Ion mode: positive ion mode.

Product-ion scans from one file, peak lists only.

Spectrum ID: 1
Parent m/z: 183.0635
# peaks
96.9615, 100.0
113.9636, 35.0
126.9716, 22.2
137.9873, 19.2
148.0760, 85.1

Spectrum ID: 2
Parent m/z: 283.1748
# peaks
96.9617, 100.0
101.9415, 21.2
113.9635, 36.0
126.9708, 16.9
137.9874, 15.5
148.0760, 77.6
185.0524, 31.9
248.1665, 24.9

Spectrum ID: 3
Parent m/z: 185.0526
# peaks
96.9617, 100.0
101.9397, 16.2
113.9644, 31.0
126.9726, 17.9
137.9872, 11.5
151.0720, 8.3
154.1227, 84.2

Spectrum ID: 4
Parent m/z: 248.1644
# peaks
96.9617, 100.0
101.9397, 16.2
113.9644, 31.0
126.9726, 17.9
137.9872, 11.5
151.0720, 8.3
185.0518, 21.0

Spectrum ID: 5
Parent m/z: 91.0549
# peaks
70.0655, 3.1
91.0549, 100.0

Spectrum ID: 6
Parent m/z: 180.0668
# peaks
70.0490, 3.4
83.0611, 4.9
85.0677, 5.5
110.0720, 18.1
112.0789, 19.2
123.0439, 4.0
124.0468, 4.5
138.0670, 82.8
139.0695, 7.2
140.0738, 100.0
141.0763, 5.2

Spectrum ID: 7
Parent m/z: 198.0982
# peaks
83.0611, 3.5
85.0677, 3.5
110.0720, 11.3
112.0789, 12.0
124.0468, 2.8
138.0670, 51.7
139.0695, 4.5
140.0738, 62.5
195.0885, 85.9
196.0910, 10.2
198.0986, 100.0

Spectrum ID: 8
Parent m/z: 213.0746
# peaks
83.0611, 4.9
85.0677, 5.5
112.0789, 19.2
139.0695, 7.2
140.0738, 100.0
141.0763, 5.2
197.0934, 4.4

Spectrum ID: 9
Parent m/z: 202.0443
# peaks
83.0611, 3.5
85.0677, 3.5
110.0720, 11.3
112.0789, 12.0
138.0670, 51.7
139.0695, 4.5
140.0738, 62.5
141.0763, 3.2
195.0885, 85.9
196.0910, 10.2
198.0986, 100.0
199.0997, 5.3

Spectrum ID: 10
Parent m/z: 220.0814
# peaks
83.0611, 3.5
85.0677, 3.5
109.0407, 3.6
110.0720, 11.3
112.0789, 12.0
138.0670, 51.7
139.0695, 4.5
140.0738, 62.5
141.0763, 3.2
195.0885, 85.9
196.0910, 10.2
198.0986, 100.0
199.0769, 4.6
199.0997, 5.8

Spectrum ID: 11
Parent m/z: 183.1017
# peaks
83.0611, 6.0
85.0676, 5.9
110.0719, 19.5
112.0788, 19.1
123.0437, 4.7
124.0471, 4.3
138.0670, 87.7
139.0697, 7.6
140.0737, 100.0

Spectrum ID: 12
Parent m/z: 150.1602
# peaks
91.0553, 100.0
92.0585, 6.4
119.0867, 26.0

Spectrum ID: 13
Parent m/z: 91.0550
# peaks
91.0553, 100.0

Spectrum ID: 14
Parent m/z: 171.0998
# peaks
97.9691, 41.6
113.9651, 100.0
167.0758, 60.4

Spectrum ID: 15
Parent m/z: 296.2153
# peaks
133.0657, 100.0

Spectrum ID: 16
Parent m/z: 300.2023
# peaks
110.0598, 15.9
123.0675, 34.3
201.1139, 6.0
229.1096, 5.8
230.1173, 30.5
234.1429, 9.4
245.1049, 4.4
257.1049, 11.0
261.1001, 20.3
264.1193, 6.0
275.1155, 13.8
291.1469, 100.0
297.1847, 6.8
300.2038, 42.2

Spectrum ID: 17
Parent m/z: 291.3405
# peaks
181.0865, 5.0
230.1174, 100.0
232.0969, 7.7
247.1201, 6.2
258.1114, 13.1
261.0997, 65.2
275.1154, 45.8

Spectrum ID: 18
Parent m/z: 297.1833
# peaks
110.0595, 7.8
123.0675, 18.4
201.1145, 3.9
229.1094, 4.4
230.1174, 26.8
257.1048, 7.8
261.0997, 14.7
275.1154, 10.4
291.1468, 100.0

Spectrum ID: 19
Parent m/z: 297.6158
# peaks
95.0505, 5.3
96.0821, 5.1
97.9690, 11.5
101.9415, 7.5
113.9638, 11.3
114.0939, 5.2
126.9718, 10.2
151.0740, 9.4
165.0897, 22.3
168.0670, 4.9
183.0930, 44.1
195.0989, 7.7
208.1350, 11.4
244.1712, 100.0

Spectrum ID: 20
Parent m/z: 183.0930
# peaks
97.9697, 31.7
101.9389, 36.2
151.0721, 25.2
165.0890, 100.0

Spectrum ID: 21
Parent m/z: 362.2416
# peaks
97.9697, 8.6
101.9389, 9.8
126.9733, 14.0
129.0691, 7.5
165.0890, 27.1
208.1355, 15.1
244.1718, 100.0
322.2516, 3.4
340.2609, 8.3
362.2419, 44.4

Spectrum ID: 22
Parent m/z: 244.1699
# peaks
97.9692, 16.8
119.0870, 18.0
126.9731, 19.7
129.0689, 11.3
130.0073, 10.2
209.1357, 5.6
244.1716, 100.0

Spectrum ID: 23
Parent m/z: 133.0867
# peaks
89.0606, 34.7
96.9617, 25.5
100.1126, 4.0
113.9641, 12.8
120.0562, 100.0
121.0608, 7.9
126.9725, 6.8
133.0857, 34.8

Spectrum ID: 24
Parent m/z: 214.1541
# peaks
89.0606, 34.7
96.9617, 25.5
113.9641, 12.8
120.0562, 100.0
121.0608, 7.9
126.9725, 6.8
133.0857, 34.8
137.9888, 4.9
159.0872, 5.1
177.1130, 11.3

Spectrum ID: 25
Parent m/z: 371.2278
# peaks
89.0606, 34.7
96.9617, 25.5
113.9641, 12.8
120.0562, 100.0
121.0608, 7.9
126.9725, 6.8
133.0857, 34.8
137.9888, 4.9
159.0872, 5.1
177.1130, 11.3
371.2306, 30.0

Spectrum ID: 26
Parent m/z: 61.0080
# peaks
53.0216, 4.2
61.0079, 100.0

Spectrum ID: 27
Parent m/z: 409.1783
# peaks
89.0606, 16.0
96.9617, 11.7
113.9641, 5.9
120.0562, 45.9
126.9725, 3.1
177.1130, 5.2
371.2306, 13.8
393.2112, 100.0

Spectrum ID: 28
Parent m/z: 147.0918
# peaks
96.9619, 26.4
100.1125, 4.6
113.9642, 16.2
120.0562, 100.0
126.9721, 5.8
128.0613, 8.2
129.0699, 4.9
134.0926, 3.1
135.0842, 3.1
137.9875, 5.6
147.0883, 13.9

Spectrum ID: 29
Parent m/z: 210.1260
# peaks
89.0602, 21.6
96.9619, 26.4
100.1125, 4.6
113.9642, 16.2
120.0562, 100.0
126.9721, 5.8
128.0613, 3.4
134.0926, 3.1
135.0842, 3.1
137.9875, 5.6
159.0869, 8.2
177.1096, 7.3

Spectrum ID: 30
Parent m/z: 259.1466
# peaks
104.0502, 5.6
168.0562, 3.9
195.0672, 4.5
237.0891, 24.4
254.1156, 100.0

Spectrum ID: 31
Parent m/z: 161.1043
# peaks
101.9389, 18.3
113.9640, 30.7
126.9716, 26.6
130.0062, 17.0
135.1171, 100.0

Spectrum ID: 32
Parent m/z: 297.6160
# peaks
96.9617, 70.9
101.9389, 18.3
115.0558, 11.4
126.9716, 26.6
130.0062, 17.0
135.1171, 100.0
160.0773, 10.5
161.1050, 22.8
218.0981, 3.9
